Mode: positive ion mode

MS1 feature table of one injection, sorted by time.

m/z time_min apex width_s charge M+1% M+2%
578.775 0.33 2.5e4 1 - - -
614.816 0.33 2.4e4 1 - - -
594.914 0.33 2.2e4 1 - - -
714.749 0.33 2.2e4 1 - - -
698.777 0.33 2.2e4 1 - - -
480.839 0.33 2.0e4 1 - - -
782.737 0.33 1.8e4 1 - - -
512.784 0.33 1.8e4 1 - - -
124.922 0.33 1.6e4 1 - - -
412.850 0.33 1.6e4 1 - - -
260.899 0.33 1.6e4 1 - - -
292.847 0.33 1.5e4 1 - - -
682.799 0.33 1.4e4 1 - - -
326.888 0.33 1.4e4 1 - - -
387.009 0.33 1.4e4 1 - - -
219.083 0.33 1.4e4 2 - - -
291.015 0.33 1.2e4 1 - - -
446.889 0.33 1.2e4 1 - - -
378.901 0.33 1.2e4 1 - - -
526.925 0.33 1.1e4 1 - - -
632.790 0.33 9.4e3 1 - - -
610.886 0.33 9.0e3 1 - - -
648.763 0.33 8.9e3 1 - - -
834.752 0.33 8.8e3 1 - - -
106.951 0.33 7.4e3 1 - - -
376.973 0.33 6.1e3 1 - - -
464.865 0.33 6.0e3 1 - - -
367.965 0.33 5.9e3 1 - - -
596.914 0.33 5.3e3 1 - - -
538.959 0.33 5.1e3 1 - - -
197.101 0.34 5.2e3 2 - - -
284.137 0.34 4.2e3 1 - - -
179.092 0.34 3.8e3 2 - - -
212.853 0.34 2.6e4 1 - - -
196.877 0.34 2.3e4 2 - - -
312.001 0.34 1.1e4 1 - - -
214.851 0.34 4.4e3 1 - - -
180.904 0.35 1.2e4 1 - - -
203.933 0.35 8.9e3 1 - - -
156.886 0.35 3.5e3 2 - - -
156.076 0.35 2.5e4 1 - - -
158.092 0.35 2.2e4 1 - - -
369.027 0.35 2.1e4 2 - - -
162.955 0.35 1.5e4 1 - - -
110.071 0.35 1.5e4 2 - - -
169.985 0.35 1.5e4 2 - - -
353.053 0.35 1.3e4 1 - - -
399.147 0.35 1.2e4 1 - - -
189.134 0.35 9.9e3 1 - - -
137.071 0.35 9.1e3 1 - - -
280.095 0.35 6.6e3 1 - - -
217.940 0.35 6.2e3 2 - - -
484.894 0.35 6.0e3 1 - - -
468.924 0.35 5.1e3 2 - - -
157.109 0.35 4.5e3 1 - - -
631.891 0.35 3.8e3 1 - - -
170.093 0.35 3.6e3 2 - - -
250.093 0.35 3.4e3 1 - - -
291.133 0.36 2.7e4 1 - - -
367.141 0.36 2.1e4 1 - - -
185.959 0.36 1.7e4 2 - - -
241.032 0.36 1.3e4 2 - - -
124.999 0.36 1.2e4 1 - - -
341.988 0.36 7.4e3 2 - - -
305.921 0.36 7.3e3 2 - - -
316.996 0.36 7.0e3 7 - - -
320.978 0.36 7.0e3 3 - - -
272.092 0.36 5.1e3 1 - - -
164.010 0.36 5.0e3 2 - - -
326.016 0.36 4.9e3 2 - - -
451.992 0.36 4.6e3 1 - - -
441.852 0.36 4.2e3 1 - - -
336.950 0.36 4.2e3 3 - - -
402.966 0.36 4.0e3 1 - - -
304.998 0.36 3.9e3 2 - - -
458.009 0.36 3.5e3 2 - - -
511.099 0.36 2.3e4 2 1 14 -
527.073 0.36 1.9e4 2 1 16 -
159.076 0.36 1.8e4 1 - - -
283.020 0.36 1.8e4 2 - - -
381.082 0.36 1.6e4 2 - - -
126.022 0.36 1.4e4 2 - - -
298.995 0.36 1.3e4 2 - - -
84.044 0.36 1.3e4 2 - - -
365.106 0.36 1.1e4 2 - - -
235.021 0.36 7.3e3 2 - - -
221.187 0.36 5.6e3 1 - - -
549.058 0.36 5.6e3 1 - - -
276.157 0.36 4.1e3 1 - - -
340.022 0.37 1.0e4 2 1 9 -
324.050 0.37 9.3e3 2 - - -
344.087 0.37 5.6e3 3 - - -
257.003 0.37 4.2e3 3 - - -
381.963 0.37 3.9e3 2 - - -
80.974 0.37 3.5e3 2 - - -
113.000 0.37 3.5e3 2 - - -
261.104 0.37 6.9e3 2 - - -
370.071 0.37 5.7e3 3 - - -
262.107 0.37 4.5e3 2 - - -
430.969 0.37 3.9e3 2 - - -
487.033 0.38 1.8e4 2 - - -
114.066 0.38 1.5e4 2 - - -
332.097 0.38 1.3e4 2 - - -
264.121 0.38 1.3e4 2 - - -
274.093 0.38 1.3e4 3 - - -
171.150 0.38 1.1e4 2 - - -
503.008 0.38 8.7e3 2 - - -
471.061 0.38 7.4e3 1 - - -
509.016 0.38 4.9e3 1 - - -
524.990 0.38 4.1e3 1 - - -
298.055 0.38 2.9e4 2 - - -
427.309 0.38 1.2e4 1 - - -
308.093 0.38 9.4e3 2 - - -
329.195 0.38 8.1e3 2 - - -
228.978 0.38 7.5e3 2 - - -
563.022 0.38 6.8e3 2 - - -
260.053 0.38 5.6e3 2 - - -
352.066 0.38 5.3e3 2 - - -
138.055 0.38 4.3e3 2 - - -
230.097 0.39 2.5e4 2 - - -
362.014 0.39 1.3e4 2 - - -
705.191 0.39 1.1e4 2 1 23 -
689.213 0.39 9.7e3 2 1 28 -
317.195 0.39 7.8e3 2 - - -
369.252 0.39 7.6e3 2 1 34 -
374.216 0.39 6.9e3 2 - - -
371.058 0.39 5.7e3 2 - - -
233.024 0.39 4.6e3 3 - - -
415.050 0.39 4.4e3 2 - - -
403.088 0.39 3.9e3 2 - - -
488.260 0.39 3.5e3 2 - - -
188.128 0.40 2.3e4 2 1 17 -
112.050 0.40 1.8e4 2 - - -
263.018 0.40 1.5e4 3 - - -
327.071 0.40 1.3e4 2 1 11 -
324.057 0.40 1.3e4 2 - - -
228.081 0.40 1.2e4 2 - - -
176.127 0.40 1.2e4 2 1 11 -
346.041 0.40 1.2e4 2 - - -
361.185 0.40 7.8e3 2 1 17 -
330.061 0.40 6.4e3 2 - - -
517.267 0.40 6.2e3 1 - - -
314.085 0.40 6.2e3 2 - - -
293.946 0.40 6.0e3 2 - - -
136.062 0.40 5.3e3 2 - - -
187.110 0.40 4.6e3 2 - - -
233.027 0.40 4.4e3 5 - - -
272.173 0.40 3.7e3 2 - - -
383.999 0.40 3.5e3 2 - - -
390.082 0.40 1.2e4 2 - - -
192.159 0.40 9.3e3 1 - - -
374.106 0.40 8.9e3 2 - - -
334.116 0.40 8.5e3 2 1 13 -
275.936 0.40 8.4e3 4 - - -
316.104 0.40 7.8e3 2 - - -
172.134 0.40 7.4e3 2 - - -
246.090 0.40 4.7e3 3 - - -
139.086 0.40 4.3e3 1 - - -
441.113 0.40 4.0e3 2 - - -
405.202 0.40 3.3e3 2 - - -
205.101 0.41 2.6e4 2 - - -
146.027 0.41 8.7e3 2 - - -
234.908 0.41 5.8e3 5 - - -
179.991 0.41 5.1e3 9 - - -
207.986 0.41 4.4e3 9 - - -
223.965 0.41 6.0e3 8 - - -
262.123 0.41 3.2e3 2 - - -
136.932 0.42 2.6e4 8 - - -
218.983 0.42 1.2e4 7 - - -
161.981 0.42 8.2e3 8 - - -
254.011 0.42 3.6e3 3 - - -
193.931 0.42 9.5e3 7 - - -
218.151 0.42 3.7e3 2 - - -
292.199 0.43 4.0e3 3 1 14 -
236.073 0.43 1.1e4 7 - - -
141.001 0.43 5.2e3 7 - - -
218.154 0.43 4.1e3 4 - - -
204.997 0.44 5.3e3 8 - - -
229.152 0.44 3.3e3 3 - - -
113.034 0.45 4.2e3 3 - - -
195.969 0.46 2.9e4 9 - - -
233.915 0.46 3.3e3 9 - - -
236.995 0.46 4.5e3 6 - - -
266.892 0.47 3.3e3 3 - - -
270.952 0.47 6.1e3 4 - - -
232.013 0.48 6.4e3 4 - - -
172.977 0.48 3.3e3 4 - - -
142.977 0.49 4.1e3 6 - - -
214.918 0.51 9.6e3 5 - - -
273.955 0.51 6.4e3 2 - - -
266.888 0.51 3.3e3 4 - - -
123.040 0.51 6.0e3 6 - - -
255.945 0.51 3.6e3 6 - - -
203.035 0.52 9.3e3 2 - - -
156.042 0.52 7.5e3 7 - - -
185.023 0.52 6.6e3 7 - - -
88.954 0.52 1.9e4 2 - - -
77.039 0.52 1.2e4 1 - - -
88.022 0.52 6.0e3 3 - - -
199.190 0.52 3.3e3 13 - - -
